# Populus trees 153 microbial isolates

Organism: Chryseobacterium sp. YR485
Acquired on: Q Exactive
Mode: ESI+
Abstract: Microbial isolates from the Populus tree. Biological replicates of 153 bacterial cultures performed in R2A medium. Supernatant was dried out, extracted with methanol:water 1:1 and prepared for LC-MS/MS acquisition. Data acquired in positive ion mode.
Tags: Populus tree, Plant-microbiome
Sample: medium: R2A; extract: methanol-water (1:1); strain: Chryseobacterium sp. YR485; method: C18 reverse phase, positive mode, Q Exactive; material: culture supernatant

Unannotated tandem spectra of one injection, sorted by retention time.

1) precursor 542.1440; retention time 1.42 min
  542.1434:3%
  408.1223:13%
  391.1152:4%
  390.1122:30%
  374.1342:3%
  372.1011:3%
  356.1247:9%
  344.1241:3%
  326.1137:14%
  296.1025:3%
  291.0971:3%
  274.0901:4%
  273.0871:36%
  259.0744:3%
  248.0573:7%
  247.0537:100%
  245.1135:14%
  227.1028:31%
  219.0589:31%
  213.0658:12%
  209.0923:3%
  203.0634:7%
  201.0659:4%
  199.1076:4%
  184.0604:3%
  178.0322:26%
  167.0815:4%
  161.0710:26%

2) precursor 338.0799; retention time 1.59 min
  338.0798:5%
  320.2167:10%
  319.2130:28%
  316.0667:7%
  315.0639:100%
  298.0563:7%
  297.0534:86%
  294.1429:2%
  294.0897:3%
  287.0689:9%
  272.0774:5%
  271.0741:57%
  269.0585:20%
  253.0635:45%
  235.1077:3%
  225.0483:3%
  223.1444:5%
  209.1285:3%
  181.0583:3%
  180.0767:9%
  173.0556:4%
  171.1491:4%
  169.1336:3%
  166.0865:8%
  139.0867:3%
  120.0808:13%
  116.0705:3%
  100.0757:3%

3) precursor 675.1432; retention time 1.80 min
  519.1345:23%
  518.1307:40%
  398.0646:22%
  397.0328:43%
  388.0566:20%
  381.0383:30%
  380.0547:13%
  379.0221:21%
  370.0457:17%
  355.0599:17%
  353.0435:22%
  337.0482:13%
  335.0329:13%
  315.0277:100%
  313.0476:16%
  311.0328:22%
  301.0116:18%
  299.0319:18%
  297.0172:40%
  289.0480:13%
  289.0118:16%
  271.0378:59%
  270.0063:17%
  253.0271:26%
  243.9904:11%
  243.0065:20%
  229.1550:14%
  216.9908:20%

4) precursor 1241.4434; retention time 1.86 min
  622.2300:6%
  621.2258:57%
  604.2194:11%
  603.2148:91%
  586.2084:7%
  585.2043:87%
  575.2207:10%
  568.1960:11%
  567.1937:100%
  557.2089:12%
  549.1829:38%
  531.1721:13%
  487.2032:14%
  469.1931:26%
  451.1822:13%
  436.1702:5%
  433.1709:4%
  424.1718:5%
  389.1201:6%
  371.1939:4%
  371.1082:9%
  343.1135:7%
  335.0877:16%
  325.1034:20%
  307.0931:5%
  233.1134:36%
  215.1028:58%
  100.0757:5%

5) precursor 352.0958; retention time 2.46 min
  352.0950:7%
  330.0828:10%
  329.0797:100%
  312.0722:9%
  311.1457:2%
  311.0690:94%
  309.1447:2%
  308.1053:5%
  306.1816:7%
  301.0852:7%
  286.0931:4%
  285.0899:54%
  283.0741:18%
  281.0588:7%
  268.0822:4%
  267.0793:56%
  255.1702:2%
  241.0271:2%
  224.9960:3%
  211.1440:3%
  209.1651:5%
  193.1336:3%
  175.0867:3%
  159.1130:2%
  142.9482:3%
  142.9386:3%
  120.0808:5%
  116.0706:3%

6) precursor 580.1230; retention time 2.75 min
  447.1051:3%
  446.1017:17%
  428.0911:15%
  411.0839:14%
  410.0807:100%
  393.0737:3%
  392.0701:21%
  381.0731:5%
  380.0702:33%
  368.0701:3%
  365.0786:5%
  364.0752:56%
  363.0623:3%
  362.0597:19%
  351.0625:2%
  350.0596:19%
  346.0649:11%
  336.0804:6%
  334.0642:2%
  320.0850:9%
  318.0693:6%
  307.0776:2%
  303.1003:5%
  303.0435:2%
  292.0901:2%
  287.1053:5%
  241.0431:11%
  239.0269:3%

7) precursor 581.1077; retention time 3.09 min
  448.1168:3%
  429.0752:8%
  412.0682:14%
  411.0646:100%
  401.0806:5%
  393.0542:11%
  383.0698:6%
  382.0858:3%
  363.0439:2%
  351.0437:4%
  347.0486:4%
  304.0274:8%
  286.0169:2%
  259.0535:4%
  258.0220:19%

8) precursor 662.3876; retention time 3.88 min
  391.2532:5%
  390.2501:36%
  362.2552:7%
  342.2386:5%
  278.1697:10%
  277.1660:100%
  250.1747:2%
  249.1711:30%
  235.1277:2%
  234.1238:42%
  229.1547:8%

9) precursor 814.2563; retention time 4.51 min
  814.2570:6%
  659.2525:7%
  658.2514:41%
  460.0414:28%
  442.0304:18%
  418.0306:10%
  411.1583:17%
  411.0729:11%
  398.0409:9%
  388.0566:73%
  371.0502:10%
  370.0460:100%
  355.2225:11%
  355.0588:30%
  354.0511:25%
  353.0439:6%
  315.0274:7%
  314.0198:14%
  311.0688:19%
  308.0456:29%
  304.0355:24%
  288.0404:16%
  271.0378:8%
  270.0302:10%
  253.0272:15%
  252.0192:9%
  225.0322:6%
  215.1030:8%

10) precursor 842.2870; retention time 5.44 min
  687.2847:19%
  686.2823:28%
  461.0443:7%
  460.0412:23%
  442.0304:16%
  439.1893:12%
  418.0306:8%
  411.0724:13%
  398.0408:10%
  389.0595:16%
  388.0565:60%
  383.2541:8%
  371.0491:23%
  370.0459:100%
  355.0584:26%
  354.0512:22%
  315.0270:7%
  314.0197:10%
  311.0691:18%
  309.0499:7%
  308.0454:27%
  304.0353:19%
  288.0404:12%
  271.0380:10%
  270.0299:10%
  253.0271:15%
  252.0188:7%
  215.1027:9%

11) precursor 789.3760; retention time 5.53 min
  384.2576:15%
  383.2542:100%
  371.1091:2%
  366.2470:7%
  365.2437:56%
  335.0869:3%
  325.1032:4%
  285.2540:3%
  267.2430:5%
  253.2361:2%
  252.2322:18%
  216.1064:4%
  215.1028:88%
  198.1848:3%
  198.0762:10%
  197.0921:14%
  186.1852:3%
  180.0654:6%
  168.0656:4%
  100.0757:23%

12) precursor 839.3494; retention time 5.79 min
  749.3533:2%
  683.3449:9%
  665.3354:5%
  431.0879:17%
  413.0772:17%
  409.2701:6%
  391.2592:2%
  387.0981:3%
  382.1190:7%
  369.0874:3%
  360.1073:6%
  359.1031:100%
  342.0954:3%
  341.0925:40%
  275.0820:2%
  215.1028:3%

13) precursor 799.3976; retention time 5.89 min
  410.2733:10%
  409.2698:78%
  394.2782:13%
  393.2749:100%
  392.2622:3%
  391.2590:24%
  375.2633:3%
  373.1242:3%
  355.1133:2%
  335.0875:2%
  327.1182:2%
  311.2689:3%
  309.1075:2%
  278.2478:12%
  260.2375:2%
  224.2007:2%
  215.1028:45%
  199.1077:24%
  198.0762:4%
  197.0920:4%
  182.0813:18%
  181.0970:4%
  180.0654:3%
  128.0343:3%
  100.0757:12%

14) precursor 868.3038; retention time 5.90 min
  712.2975:36%
  481.1994:31%
  465.2050:16%
  460.0413:32%
  442.0304:16%
  418.0302:10%
  411.0724:17%
  409.2698:11%
  398.0413:10%
  388.0565:78%
  371.0499:8%
  370.0459:100%
  355.0588:28%
  354.0516:24%
  314.0199:12%
  311.0690:21%
  308.0457:33%
  304.0354:19%
  297.0162:6%
  288.0404:15%
  286.0248:8%
  280.0502:7%
  271.0381:10%
  270.0293:8%
  253.0274:20%
  252.0197:10%
  227.0481:8%
  225.0320:7%

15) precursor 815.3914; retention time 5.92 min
  410.2732:13%
  409.2699:100%
  392.2632:4%
  391.2593:38%
  335.0870:3%
  325.1034:3%
  311.2697:2%
  293.2587:4%
  278.2479:11%
  260.2372:4%
  216.1064:3%
  215.1028:70%
  198.0761:5%
  197.0921:8%
  180.0656:3%
  168.0658:3%
  100.0757:14%

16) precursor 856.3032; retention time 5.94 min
  838.2959:6%
  700.2976:33%
  460.0409:32%
  453.2041:13%
  442.0300:17%
  418.0312:10%
  411.0724:14%
  400.0193:6%
  398.0406:8%
  397.2696:11%
  388.0566:69%
  370.0458:100%
  355.0589:27%
  354.0511:22%
  314.0198:16%
  311.0697:17%
  308.0455:28%
  304.0353:23%
  288.0404:15%
  288.0038:7%
  286.0243:6%
  280.0502:9%
  271.0376:7%
  270.0297:11%
  253.0271:12%
  252.0191:11%
  227.0476:6%
  215.1025:7%

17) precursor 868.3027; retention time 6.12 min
  712.2972:28%
  711.2865:8%
  465.2041:12%
  460.0414:25%
  442.0301:20%
  418.0298:9%
  411.0726:14%
  409.2703:10%
  398.0405:10%
  389.0595:15%
  388.0565:76%
  371.0492:13%
  370.0458:100%
  355.0585:27%
  354.0509:26%
  315.0282:9%
  314.0197:16%
  311.0694:15%
  310.0609:7%
  308.0454:33%
  304.0352:21%
  288.0406:13%
  271.0372:9%
  270.0299:9%
  253.0268:19%
  252.0195:13%
  227.0476:7%
  215.1026:7%

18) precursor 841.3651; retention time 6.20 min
  751.3693:2%
  685.3597:11%
  667.3492:5%
  431.0878:21%
  413.0773:19%
  411.2854:3%
  393.2746:2%
  387.0983:3%
  382.1191:9%
  369.0876:3%
  360.1064:6%
  359.1031:100%
  342.0956:3%
  341.0924:37%
  275.0817:2%
  215.1029:3%

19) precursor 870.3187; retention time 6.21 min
  870.3212:7%
  715.3130:7%
  714.3130:40%
  467.2201:13%
  460.0414:28%
  442.0304:18%
  418.0308:9%
  411.2860:8%
  411.0724:16%
  398.0400:7%
  389.0591:7%
  388.0564:73%
  380.0294:7%
  371.0495:10%
  370.0457:100%
  355.0589:25%
  354.0511:28%
  315.0253:8%
  314.0198:10%
  311.0690:20%
  308.0453:32%
  304.0353:23%
  288.0402:15%
  271.0377:9%
  270.0296:9%
  253.0268:15%
  252.0194:8%
  215.1028:9%

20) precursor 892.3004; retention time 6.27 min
  892.3016:100%
  831.3094:9%
  778.3046:7%
  490.2049:7%
  489.2025:52%
  488.1933:8%
  487.1862:11%
  471.1926:7%
  461.2629:12%
  436.2867:11%
  435.2831:97%
  434.2703:6%
  433.2677:60%
  421.0310:8%
  417.2726:38%
  410.0387:14%
  403.0202:6%
  395.0517:12%
  392.0280:15%
  377.0407:23%
  376.0331:9%
  375.0253:6%
  359.0302:9%
  353.0044:6%
  337.2825:7%
  337.0094:26%
  293.0195:10%
  265.0797:16%

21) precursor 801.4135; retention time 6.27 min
  412.2887:8%
  411.2855:73%
  396.2941:14%
  395.2906:100%
  394.2786:6%
  393.2749:44%
  377.2800:5%
  373.1246:4%
  355.1136:3%
  327.1183:2%
  313.2853:3%
  309.1082:5%
  295.2746:4%
  281.2670:2%
  280.2635:22%
  226.2164:4%
  216.1068:4%
  215.1028:69%
  214.2164:4%
  199.1077:31%
  198.0761:10%
  197.0920:12%
  182.0812:22%
  181.0972:8%
  180.0658:6%
  168.0655:4%
  100.0757:20%

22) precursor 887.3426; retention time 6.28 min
  870.3193:11%
  852.3093:9%
  715.3161:8%
  714.3135:29%
  467.2203:8%
  461.0434:10%
  460.0415:52%
  442.0305:16%
  418.0309:9%
  411.2850:9%
  411.0721:11%
  398.0418:12%
  393.2754:8%
  388.0566:71%
  371.0493:13%
  370.0461:100%
  355.0590:35%
  354.0509:38%
  336.0409:9%
  314.0196:13%
  311.0693:22%
  308.0455:36%
  304.0355:19%
  288.0401:8%
  270.0299:11%
  253.0270:15%
  252.0192:8%
  215.1025:11%

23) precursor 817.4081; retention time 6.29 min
  412.2888:13%
  411.2855:100%
  394.2793:8%
  393.2750:58%
  335.0881:4%
  325.1033:4%
  313.2849:5%
  295.2741:7%
  280.2635:15%
  226.2165:4%
  216.1061:5%
  215.1028:95%
  214.2165:4%
  198.0761:12%
  197.0920:18%
  180.0656:6%
  168.0658:5%
  100.0757:29%

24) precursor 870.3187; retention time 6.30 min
  870.3193:6%
  715.3172:6%
  714.3132:34%
  467.2202:14%
  460.0411:29%
  442.0305:20%
  418.0305:8%
  411.2852:7%
  411.0726:13%
  398.0408:11%
  388.0564:69%
  380.0302:7%
  371.0490:8%
  370.0459:100%
  355.0586:25%
  354.0511:23%
  315.0272:8%
  314.0195:13%
  311.0691:16%
  310.0612:6%
  308.0454:32%
  304.0352:19%
  288.0403:12%
  271.0376:10%
  270.0298:10%
  253.0270:13%
  252.0193:7%
  215.1028:9%

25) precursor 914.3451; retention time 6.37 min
  758.3400:12%
  544.2450:7%
  527.2405:16%
  526.2335:23%
  460.0414:28%
  455.3117:9%
  442.0309:16%
  437.3014:20%
  411.0724:15%
  398.0412:8%
  388.0566:63%
  371.0501:10%
  370.0460:100%
  355.0587:27%
  354.0513:27%
  328.0354:11%
  315.0276:8%
  314.0198:11%
  313.0484:17%
  311.0695:15%
  308.0456:31%
  304.0354:24%
  288.0405:10%
  286.0247:8%
  284.0455:10%
  271.0377:14%
  270.0298:9%
  253.0273:13%

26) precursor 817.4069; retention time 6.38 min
  553.5200:2%
  412.2889:19%
  411.2857:100%
  394.2781:7%
  393.2751:63%
  335.0877:5%
  325.1033:5%
  313.2850:3%
  295.2744:5%
  280.2637:16%
  226.2170:4%
  216.1064:4%
  215.1029:96%
  214.2167:4%
  198.0763:13%
  197.0919:17%
  180.0655:5%
  168.0654:3%
  123.0803:3%
  123.0415:3%
  117.1020:2%
  100.0758:28%

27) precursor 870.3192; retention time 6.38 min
  870.3217:9%
  714.3145:52%
  467.2201:17%
  460.0418:41%
  442.0306:22%
  418.0313:13%
  411.0731:18%
  398.0409:15%
  393.2733:9%
  388.0566:77%
  370.0461:100%
  355.0593:31%
  354.0515:24%
  337.0483:7%
  331.0219:8%
  314.0195:15%
  311.0689:17%
  308.0461:26%
  304.0351:18%
  288.0409:10%
  286.0246:10%
  271.0375:10%
  270.0297:10%
  256.0502:7%
  255.0431:8%
  252.0192:11%
  225.0318:7%
  215.1028:12%

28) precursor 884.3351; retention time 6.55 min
  866.3167:7%
  775.6821:8%
  728.3283:24%
  497.2329:8%
  481.2371:10%
  460.0419:34%
  442.0308:18%
  418.0307:10%
  411.0720:19%
  407.2919:7%
  388.0560:62%
  371.0479:7%
  370.0457:100%
  359.1034:14%
  355.0598:24%
  354.0515:19%
  315.0274:8%
  314.0194:18%
  311.0687:16%
  308.0455:29%
  304.0359:17%
  288.0402:22%
  270.0301:7%
  256.0501:8%
  254.0339:7%
  253.0272:18%
  252.0191:11%
  215.1027:8%

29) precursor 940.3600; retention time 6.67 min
  784.3554:9%
  553.2564:18%
  552.2492:17%
  463.3168:15%
  460.0412:29%
  442.0305:16%
  418.0305:7%
  411.0727:13%
  398.0409:10%
  388.0566:60%
  371.0495:8%
  370.0460:100%
  355.0588:25%
  354.0513:28%
  315.0280:8%
  314.0195:13%
  313.0482:20%
  311.0692:14%
  308.0455:28%
  304.0353:19%
  288.0403:14%
  286.0250:7%
  284.0456:14%
  271.0376:13%
  270.0297:9%
  253.0272:16%
  227.0477:7%
  215.1028:9%

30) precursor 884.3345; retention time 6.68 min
  729.3316:6%
  728.3293:33%
  481.2361:13%
  460.0410:33%
  442.0304:18%
  425.3007:7%
  418.0306:8%
  411.0725:16%
  398.0409:10%
  389.0595:6%
  388.0564:69%
  380.0302:7%
  371.0488:9%
  370.0458:100%
  355.0587:26%
  354.0511:23%
  315.0274:7%
  314.0196:12%
  311.0691:17%
  308.0454:28%
  304.0353:20%
  288.0404:12%
  286.0245:7%
  271.0377:10%
  270.0296:9%
  253.0271:15%
  252.0192:9%
  215.1028:9%

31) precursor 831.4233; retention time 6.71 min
  426.3050:11%
  425.3011:91%
  408.2936:7%
  407.2907:55%
  335.0879:4%
  327.3007:3%
  325.1033:4%
  309.2900:7%
  295.2820:2%
  294.2793:18%
  240.2322:2%
  228.2322:4%
  216.1066:3%
  215.1028:100%
  198.0762:8%
  197.0921:20%
  180.0652:6%
  168.0655:4%
  100.0757:26%

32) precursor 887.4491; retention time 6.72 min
  482.3304:6%
  481.3275:39%
  464.3198:13%
  463.3167:100%
  446.3094:5%
  445.3060:30%
  383.3259:2%
  371.1095:2%
  370.0465:3%
  347.3056:4%
  335.0872:3%
  332.2943:9%
  278.2477:2%
  249.2217:2%
  241.0821:19%
  216.1064:3%
  215.1028:70%
  198.0760:6%
  197.0921:7%
  123.0808:2%
  117.1022:3%
  100.0757:15%

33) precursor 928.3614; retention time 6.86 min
  772.3528:12%
  558.2598:9%
  541.2555:13%
  540.2494:23%
  469.3275:8%
  460.0410:32%
  451.3170:12%
  442.0304:18%
  411.0727:16%
  398.0410:12%
  388.0567:73%
  370.0461:100%
  355.0586:28%
  354.0514:27%
  328.0359:10%
  313.0484:21%
  311.0699:14%
  308.0454:26%
  304.0350:19%
  288.0407:12%
  286.0245:9%
  284.0456:11%
  271.0380:15%
  270.0298:9%
  256.0511:7%
  253.0271:17%
  252.0194:7%
  215.1026:10%

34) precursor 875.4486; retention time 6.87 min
  470.3314:4%
  469.3274:35%
  452.3194:13%
  451.3169:100%
  439.3168:3%
  434.3089:4%
  433.3062:34%
  353.3171:3%
  335.3059:4%
  325.1024:3%
  320.2950:7%
  241.0821:17%
  237.2206:2%
  215.1028:49%
  198.0762:5%
  197.0923:7%
  180.0655:3%
  100.0756:16%

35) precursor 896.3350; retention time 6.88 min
  741.3324:7%
  740.3293:29%
  509.2307:9%
  493.2360:11%
  460.0414:26%
  442.0307:16%
  437.3012:9%
  418.0308:7%
  411.0725:18%
  398.0408:9%
  388.0565:63%
  371.0491:9%
  370.0458:100%
  355.0586:26%
  354.0511:26%
  332.0300:6%
  315.0273:8%
  314.0195:13%
  311.0690:15%
  308.0454:29%
  304.0352:17%
  288.0404:11%
  286.0250:6%
  271.0377:9%
  270.0297:10%
  253.0272:15%
  252.0192:8%
  215.1028:6%

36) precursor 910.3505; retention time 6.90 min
  754.3448:34%
  523.2465:25%
  507.2528:11%
  460.0409:32%
  451.3172:6%
  442.0312:14%
  418.0304:7%
  411.0728:20%
  398.0413:10%
  388.0565:66%
  371.0502:10%
  370.0462:100%
  355.0593:27%
  354.0508:26%
  326.1782:6%
  315.0276:6%
  314.0198:13%
  311.0696:15%
  310.0609:8%
  308.0455:32%
  304.0356:19%
  288.0402:15%
  286.0248:6%
  271.0381:9%
  270.0303:11%
  253.0275:14%
  252.0193:7%
  215.1027:9%

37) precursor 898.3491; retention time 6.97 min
  743.3471:7%
  742.3441:28%
  495.2515:10%
  460.0411:27%
  442.0302:17%
  439.3167:5%
  418.0305:8%
  411.0723:16%
  398.0405:10%
  389.0595:8%
  388.0564:62%
  380.0301:6%
  371.0491:14%
  370.0459:100%
  355.0586:27%
  354.0510:23%
  315.0271:7%
  314.0196:13%
  311.0691:17%
  308.0454:29%
  304.0352:17%
  288.0403:12%
  286.0246:6%
  271.0378:9%
  270.0297:9%
  253.0272:15%
  252.0192:8%
  215.1028:7%

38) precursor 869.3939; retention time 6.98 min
  769.4178:2%
  713.3906:9%
  695.3807:5%
  636.3173:3%
  635.3168:4%
  461.2987:3%
  439.3168:3%
  431.0878:17%
  413.0774:15%
  387.0988:2%
  382.1190:9%
  369.0882:3%
  360.1063:7%
  359.1031:100%
  342.0955:2%
  341.0925:28%
  275.0817:3%
  215.1029:4%

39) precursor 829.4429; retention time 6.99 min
  440.3198:6%
  439.3167:37%
  424.3250:16%
  423.3217:100%
  422.3094:5%
  421.3061:24%
  405.3111:5%
  373.1248:2%
  323.3058:2%
  309.1080:3%
  308.2948:18%
  254.2481:3%
  242.2478:3%
  216.1064:2%
  215.1027:45%
  199.1076:32%
  198.0761:6%
  197.0920:8%
  182.0811:23%
  181.0971:7%
  180.0655:3%
  168.0655:2%
  100.0757:12%

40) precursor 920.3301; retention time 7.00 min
  920.3325:100%
  859.3386:8%
  806.3365:7%
  518.2371:7%
  517.2333:51%
  516.2255:7%
  515.2167:10%
  489.2937:14%
  465.3334:9%
  464.3176:14%
  463.3144:91%
  462.3025:7%
  461.2986:54%
  446.3069:5%
  445.3036:39%
  436.0182:6%
  410.0381:13%
  395.0515:15%
  392.0279:14%
  377.0406:26%
  376.0329:8%
  375.0247:8%
  365.3135:6%
  359.0306:8%
  337.0095:23%
  293.0196:11%
  265.0794:16%
  215.1026:6%

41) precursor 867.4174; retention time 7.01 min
  867.4204:49%
  636.3191:20%
  635.3694:2%
  635.3152:100%
  593.3056:6%
  480.3119:2%
  479.3095:14%
  462.3021:12%
  461.2984:91%
  461.2649:2%
  439.3167:9%
  430.1146:10%
  429.1117:96%
  421.3062:4%
  411.1023:3%
  363.2987:3%
  297.1058:4%
  255.0951:38%
  215.1026:5%

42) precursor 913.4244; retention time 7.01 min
  757.4172:6%
  739.4060:2%
  543.3220:3%
  513.1771:5%
  483.3430:4%
  465.3325:9%
  447.3215:2%
  432.0912:2%
  431.0878:24%
  413.0773:19%
  387.0983:2%
  382.1191:12%
  369.0875:4%
  360.1065:7%
  359.1031:100%
  342.0958:2%
  341.0924:33%
  215.1028:3%

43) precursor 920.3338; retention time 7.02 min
  920.3325:100%
  859.3395:8%
  518.2374:7%
  517.2333:50%
  516.2245:8%
  515.2176:8%
  489.2929:12%
  465.3321:10%
  464.3178:14%
  463.3142:81%
  462.3032:6%
  461.2988:51%
  445.3037:37%
  436.0187:6%
  421.0296:6%
  410.0388:14%
  395.0516:15%
  392.0287:13%
  377.0407:20%
  376.0326:8%
  375.0251:8%
  365.3150:6%
  359.0305:7%
  337.0094:23%
  310.0221:7%
  293.0197:9%
  265.0795:13%
  215.1028:7%

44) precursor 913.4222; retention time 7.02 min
  757.4173:4%
  739.4089:2%
  543.3230:4%
  513.1771:5%
  483.3431:3%
  465.3321:9%
  447.3208:2%
  432.0919:2%
  431.0878:22%
  413.0771:17%
  387.0969:2%
  382.1192:13%
  369.0880:4%
  360.1070:6%
  359.1031:100%
  342.0961:2%
  341.0925:33%
  215.1027:3%

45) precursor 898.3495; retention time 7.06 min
  898.3498:7%
  743.3474:8%
  742.3448:33%
  495.2516:13%
  460.0413:28%
  442.0306:18%
  439.3170:7%
  418.0306:7%
  411.0725:21%
  398.0407:11%
  389.0594:6%
  388.0565:66%
  371.0494:8%
  370.0459:100%
  355.0587:28%
  354.0512:24%
  315.0276:7%
  314.0196:13%
  311.0690:17%
  308.0455:33%
  304.0353:20%
  288.0403:13%
  286.0247:7%
  271.0376:9%
  270.0298:9%
  253.0270:16%
  252.0192:8%
  215.1028:8%

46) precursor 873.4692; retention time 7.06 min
  855.4559:2%
  484.3452:4%
  483.3429:22%
  468.3513:15%
  467.3481:100%
  466.3357:10%
  465.3324:63%
  450.3408:12%
  449.3375:75%
  448.3254:3%
  447.3218:20%
  431.3264:4%
  373.1244:3%
  349.3211:3%
  334.3104:10%
  309.1080:3%
  280.2633:3%
  241.1185:6%
  241.0820:12%
  225.0871:5%
  215.1028:32%
  199.1077:22%
  198.0761:3%
  197.0920:5%
  182.0812:23%
  181.0972:5%
  128.0340:2%
  100.0757:8%

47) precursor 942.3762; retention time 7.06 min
  786.3708:12%
  555.2717:13%
  554.2649:19%
  465.3323:15%
  460.0412:27%
  442.0304:15%
  418.0303:7%
  411.0725:9%
  398.0410:8%
  388.0564:64%
  371.0495:10%
  370.0458:100%
  355.0587:26%
  354.0511:29%
  328.0354:9%
  315.0276:8%
  314.0196:13%
  313.0481:17%
  311.0690:12%
  308.0455:25%
  304.0352:20%
  288.0402:11%
  286.0245:7%
  284.0454:7%
  271.0375:11%
  270.0298:8%
  253.0272:13%
  215.1028:8%

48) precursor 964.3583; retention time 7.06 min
  964.3585:100%
  738.1298:6%
  676.1264:5%
  561.2595:8%
  508.3435:7%
  507.3404:58%
  506.3273:4%
  505.3247:31%
  489.3306:11%
  410.0383:12%
  395.0518:8%
  393.0339:4%
  392.0278:12%
  377.0403:14%
  376.0332:7%
  359.0310:5%
  353.0416:5%
  349.1009:13%
  337.0096:17%
  335.0301:29%
  334.0226:4%
  333.0146:4%
  293.0195:6%
  281.1108:14%
  279.0952:9%
  265.0796:10%
  263.1004:13%
  217.0949:4%

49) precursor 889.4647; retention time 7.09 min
  843.3508:3%
  484.3464:6%
  483.3431:37%
  466.3360:18%
  465.3326:100%
  448.3260:5%
  447.3219:34%
  367.3324:3%
  361.0512:3%
  349.3216:5%
  335.0874:3%
  334.3105:8%
  325.1031:3%
  241.0820:17%
  216.1064:2%
  215.1028:50%
  198.0761:6%
  197.0921:7%
  180.0656:3%
  143.0814:2%
  100.0757:12%

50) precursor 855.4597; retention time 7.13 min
  466.3361:5%
  465.3326:35%
  450.3409:14%
  449.3376:100%
  448.3254:3%
  447.3220:23%
  431.3271:6%
  349.3214:2%
  335.3139:2%
  334.3107:18%
  309.1082:3%
  280.2635:3%
  215.1028:45%
  199.1078:37%
  198.0762:5%
  197.0922:7%
  182.0813:24%
  181.0973:7%
  180.0657:2%
  170.0812:2%
  128.0342:2%
  100.0757:13%

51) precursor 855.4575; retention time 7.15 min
  466.3353:6%
  465.3326:33%
  450.3412:16%
  449.3375:100%
  448.3256:4%
  447.3223:18%
  431.3272:7%
  388.0586:2%
  373.1245:3%
  370.0455:2%
  355.1140:2%
  349.3219:3%
  334.3102:16%
  280.2644:2%
  215.1028:47%
  199.1077:36%
  198.0761:5%
  197.0921:6%
  182.0813:25%
  181.0972:6%
  180.0657:3%
  128.0341:3%
  100.0757:12%
